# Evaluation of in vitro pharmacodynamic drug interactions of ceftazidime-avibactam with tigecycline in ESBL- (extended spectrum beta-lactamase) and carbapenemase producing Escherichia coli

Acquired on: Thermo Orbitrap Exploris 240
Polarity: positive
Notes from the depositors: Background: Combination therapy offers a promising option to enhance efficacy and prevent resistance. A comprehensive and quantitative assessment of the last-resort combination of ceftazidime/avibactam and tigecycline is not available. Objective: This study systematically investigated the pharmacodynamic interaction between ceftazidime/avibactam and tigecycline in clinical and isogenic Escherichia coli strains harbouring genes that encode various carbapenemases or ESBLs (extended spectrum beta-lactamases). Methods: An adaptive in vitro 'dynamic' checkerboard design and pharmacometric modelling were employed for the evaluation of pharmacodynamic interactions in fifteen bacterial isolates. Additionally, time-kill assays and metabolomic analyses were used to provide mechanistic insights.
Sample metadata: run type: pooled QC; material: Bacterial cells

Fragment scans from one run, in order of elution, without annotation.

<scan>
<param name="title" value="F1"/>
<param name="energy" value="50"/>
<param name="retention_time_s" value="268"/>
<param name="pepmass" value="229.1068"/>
<mz>70.0650</mz>
<intensity>100</intensity>
</scan>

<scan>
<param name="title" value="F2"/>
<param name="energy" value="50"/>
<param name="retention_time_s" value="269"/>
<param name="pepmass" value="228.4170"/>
<mz>70.0650</mz>
<intensity>100</intensity>
</scan>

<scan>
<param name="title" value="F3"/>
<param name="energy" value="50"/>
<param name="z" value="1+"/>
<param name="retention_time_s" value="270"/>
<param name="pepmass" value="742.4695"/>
<mz>87.5877 94.6756 178.5406 228.3956 228.4164 709.1204</mz>
<intensity>20 25 21 26 100 25</intensity>
</scan>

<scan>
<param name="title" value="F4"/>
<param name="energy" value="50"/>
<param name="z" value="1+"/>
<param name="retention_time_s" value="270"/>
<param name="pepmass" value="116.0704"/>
<mz>70.0650 116.0705</mz>
<intensity>100 21</intensity>
</scan>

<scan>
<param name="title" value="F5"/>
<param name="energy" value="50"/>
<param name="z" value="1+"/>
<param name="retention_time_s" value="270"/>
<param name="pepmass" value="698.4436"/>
<mz>86.0960 93.1510 127.0869 228.3807 228.3995 228.4337 228.4537 358.1183</mz>
<intensity>31 29 49 34 79 100 47 30</intensity>
</scan>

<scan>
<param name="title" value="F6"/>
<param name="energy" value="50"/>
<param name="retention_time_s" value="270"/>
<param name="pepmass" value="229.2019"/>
<mz>70.0650</mz>
<intensity>100</intensity>
</scan>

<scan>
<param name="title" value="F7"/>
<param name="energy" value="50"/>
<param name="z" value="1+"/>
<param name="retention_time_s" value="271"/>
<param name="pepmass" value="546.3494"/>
<mz>70.0652 86.0964 95.9790 110.0730 149.1742 217.2237 441.2100</mz>
<intensity>100 29 30 29 31 32 26</intensity>
</scan>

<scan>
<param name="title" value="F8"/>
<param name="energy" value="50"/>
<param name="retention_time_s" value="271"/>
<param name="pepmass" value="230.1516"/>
<mz>70.0650 71.0683</mz>
<intensity>100 56</intensity>
</scan>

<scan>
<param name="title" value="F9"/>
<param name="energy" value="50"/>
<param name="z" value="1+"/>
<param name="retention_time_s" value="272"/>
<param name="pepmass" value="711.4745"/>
<mz>101.2418 127.0863 155.0821 156.4930 228.4094 228.4400</mz>
<intensity>7 9 8 8 100 14</intensity>
</scan>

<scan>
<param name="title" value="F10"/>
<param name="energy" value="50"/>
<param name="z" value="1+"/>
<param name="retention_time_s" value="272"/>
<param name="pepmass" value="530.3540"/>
<mz>70.0650 72.0809 86.0965 338.8729</mz>
<intensity>100 42 92 26</intensity>
</scan>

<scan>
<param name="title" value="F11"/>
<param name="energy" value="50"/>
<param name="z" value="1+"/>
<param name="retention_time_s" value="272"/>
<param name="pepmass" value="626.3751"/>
<mz>70.0650 86.0964 91.0545 136.0763 173.1285 184.8563 472.9521</mz>
<intensity>49 100 42 66 70 42 43</intensity>
</scan>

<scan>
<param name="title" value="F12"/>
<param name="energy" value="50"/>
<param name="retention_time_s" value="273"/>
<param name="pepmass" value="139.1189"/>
<mz>46.0642 47.0531 92.1101 121.0394 139.1201</mz>
<intensity>7 12 100 6 5</intensity>
</scan>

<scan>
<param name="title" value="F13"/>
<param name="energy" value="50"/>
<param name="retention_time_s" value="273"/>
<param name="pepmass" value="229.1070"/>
<mz>70.0650 86.0964 116.0707</mz>
<intensity>100 4 5</intensity>
</scan>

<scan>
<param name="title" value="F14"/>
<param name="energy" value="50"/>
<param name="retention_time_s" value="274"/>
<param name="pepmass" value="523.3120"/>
<mz>65.4713 92.8398 92.9699 103.2854 228.4063 228.4360 386.1365 423.6214 492.0429</mz>
<intensity>29 26 28 31 100 49 29 33 28</intensity>
</scan>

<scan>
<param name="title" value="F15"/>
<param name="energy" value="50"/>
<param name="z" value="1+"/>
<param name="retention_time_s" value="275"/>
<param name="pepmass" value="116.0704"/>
<mz>70.0651 116.0706</mz>
<intensity>100 20</intensity>
</scan>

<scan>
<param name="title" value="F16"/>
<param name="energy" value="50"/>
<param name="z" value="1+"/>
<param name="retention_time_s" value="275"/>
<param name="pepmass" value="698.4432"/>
<mz>116.0709 458.2324 464.2358 578.4904</mz>
<intensity>96 96 100 87</intensity>
</scan>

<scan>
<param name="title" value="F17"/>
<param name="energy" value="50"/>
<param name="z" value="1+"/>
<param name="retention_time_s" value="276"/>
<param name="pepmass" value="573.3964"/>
<mz>61.2189 74.4173 152.5011 228.4127 242.1858 330.1395 378.4238</mz>
<intensity>14 13 14 100 19 14 16</intensity>
</scan>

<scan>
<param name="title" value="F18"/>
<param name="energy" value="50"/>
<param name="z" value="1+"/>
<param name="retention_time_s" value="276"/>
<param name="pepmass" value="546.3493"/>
<mz>70.0649 116.0707 229.1572 467.3345</mz>
<intensity>100 28 27 20</intensity>
</scan>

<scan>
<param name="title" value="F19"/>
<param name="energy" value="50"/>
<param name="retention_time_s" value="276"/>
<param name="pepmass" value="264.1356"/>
<mz>70.0650 71.0683</mz>
<intensity>100 36</intensity>
</scan>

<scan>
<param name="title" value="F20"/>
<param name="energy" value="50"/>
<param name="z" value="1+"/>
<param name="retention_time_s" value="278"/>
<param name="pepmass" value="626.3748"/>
<mz>70.0650 86.0966 158.1083 173.1287 201.1216 215.8597 285.6942 290.0040</mz>
<intensity>58 68 60 100 68 53 66 62</intensity>
</scan>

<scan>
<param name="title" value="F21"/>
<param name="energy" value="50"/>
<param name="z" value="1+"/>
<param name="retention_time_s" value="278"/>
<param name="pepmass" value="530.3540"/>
<mz>56.7151 70.0651 86.0965 97.2667 132.3304 148.7538 228.4096</mz>
<intensity>18 67 63 22 18 18 100</intensity>
</scan>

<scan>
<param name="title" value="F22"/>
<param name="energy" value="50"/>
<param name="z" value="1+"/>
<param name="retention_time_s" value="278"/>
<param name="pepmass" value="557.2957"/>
<mz>62.8005 70.0652 73.8756 78.9092 228.4124</mz>
<intensity>23 70 20 24 100</intensity>
</scan>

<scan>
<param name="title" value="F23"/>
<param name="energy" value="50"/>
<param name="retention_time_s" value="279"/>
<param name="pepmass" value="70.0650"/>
<mz>43.0542 70.0650</mz>
<intensity>1 100</intensity>
</scan>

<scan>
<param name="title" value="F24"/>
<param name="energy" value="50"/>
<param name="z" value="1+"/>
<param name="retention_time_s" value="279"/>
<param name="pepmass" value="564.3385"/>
<mz>70.0650 170.9725 203.2002 311.1017</mz>
<intensity>100 30 30 62</intensity>
</scan>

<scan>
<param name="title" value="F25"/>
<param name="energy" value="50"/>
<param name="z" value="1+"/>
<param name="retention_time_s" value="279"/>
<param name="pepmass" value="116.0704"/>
<mz>70.0651 116.0705</mz>
<intensity>100 20</intensity>
</scan>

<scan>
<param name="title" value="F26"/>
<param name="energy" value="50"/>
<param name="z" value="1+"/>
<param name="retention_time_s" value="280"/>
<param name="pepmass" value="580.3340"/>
<mz>70.0651 95.9938 158.8318 182.9942</mz>
<intensity>100 32 32 32</intensity>
</scan>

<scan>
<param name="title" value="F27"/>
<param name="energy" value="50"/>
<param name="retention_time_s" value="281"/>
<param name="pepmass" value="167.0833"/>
<mz>104.0574 120.0807 121.0842</mz>
<intensity>15 14 100</intensity>
</scan>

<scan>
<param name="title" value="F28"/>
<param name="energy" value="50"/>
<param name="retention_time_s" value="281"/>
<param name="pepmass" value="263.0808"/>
<mz>70.0650</mz>
<intensity>100</intensity>
</scan>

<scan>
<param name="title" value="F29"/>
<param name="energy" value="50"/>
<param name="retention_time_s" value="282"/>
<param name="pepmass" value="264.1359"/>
<mz>70.0650 71.0683</mz>
<intensity>100 37</intensity>
</scan>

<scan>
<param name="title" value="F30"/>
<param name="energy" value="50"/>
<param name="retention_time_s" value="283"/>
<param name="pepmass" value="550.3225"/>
<mz>70.0651 91.0711 216.8065 538.9683</mz>
<intensity>100 30 28 32</intensity>
</scan>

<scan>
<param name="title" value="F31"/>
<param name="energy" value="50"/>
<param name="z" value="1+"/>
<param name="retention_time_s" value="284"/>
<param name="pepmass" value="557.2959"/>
<mz>62.6555 63.5484 70.0654 215.6384 228.4172 237.3364</mz>
<intensity>12 13 23 13 100 13</intensity>
</scan>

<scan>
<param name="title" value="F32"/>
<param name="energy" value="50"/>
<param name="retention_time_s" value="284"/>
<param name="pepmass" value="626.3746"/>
<mz>66.7545 70.0650 75.7352 79.5133 101.4265 142.5239 220.8088 228.3932 228.4409 576.0992</mz>
<intensity>22 46 26 23 23 22 24 100 98 25</intensity>
</scan>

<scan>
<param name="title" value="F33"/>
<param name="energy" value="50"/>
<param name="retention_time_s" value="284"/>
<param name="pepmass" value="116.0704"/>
<mz>70.0651 116.0705</mz>
<intensity>100 19</intensity>
</scan>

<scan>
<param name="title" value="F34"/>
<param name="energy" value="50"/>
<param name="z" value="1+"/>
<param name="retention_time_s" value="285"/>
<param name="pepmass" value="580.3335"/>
<mz>70.0648 86.8950 93.9432 95.9953</mz>
<intensity>100 22 21 19</intensity>
</scan>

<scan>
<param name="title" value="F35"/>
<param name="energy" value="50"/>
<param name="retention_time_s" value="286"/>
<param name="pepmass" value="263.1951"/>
<mz>70.0650 228.4230</mz>
<intensity>100 3</intensity>
</scan>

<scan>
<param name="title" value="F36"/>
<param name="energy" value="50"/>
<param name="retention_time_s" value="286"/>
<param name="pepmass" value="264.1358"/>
<mz>70.0650 71.0683</mz>
<intensity>100 39</intensity>
</scan>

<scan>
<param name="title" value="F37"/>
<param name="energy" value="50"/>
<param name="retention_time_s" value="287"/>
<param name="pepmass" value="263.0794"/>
<mz>70.0650</mz>
<intensity>100</intensity>
</scan>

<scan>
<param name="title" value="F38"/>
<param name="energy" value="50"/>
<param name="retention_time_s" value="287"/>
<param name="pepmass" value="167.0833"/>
<mz>104.0574 120.0807 121.0842</mz>
<intensity>14 14 100</intensity>
</scan>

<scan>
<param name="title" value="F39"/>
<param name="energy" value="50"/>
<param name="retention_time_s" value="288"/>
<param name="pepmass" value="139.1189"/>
<mz>44.0486 46.0643 47.0532 92.1101 139.1199</mz>
<intensity>3 5 20 100 4</intensity>
</scan>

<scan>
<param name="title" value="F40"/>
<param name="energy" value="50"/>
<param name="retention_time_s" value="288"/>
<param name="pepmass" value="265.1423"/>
<mz>70.0650 71.0683 72.0718 120.0807</mz>
<intensity>100 40 6 4</intensity>
</scan>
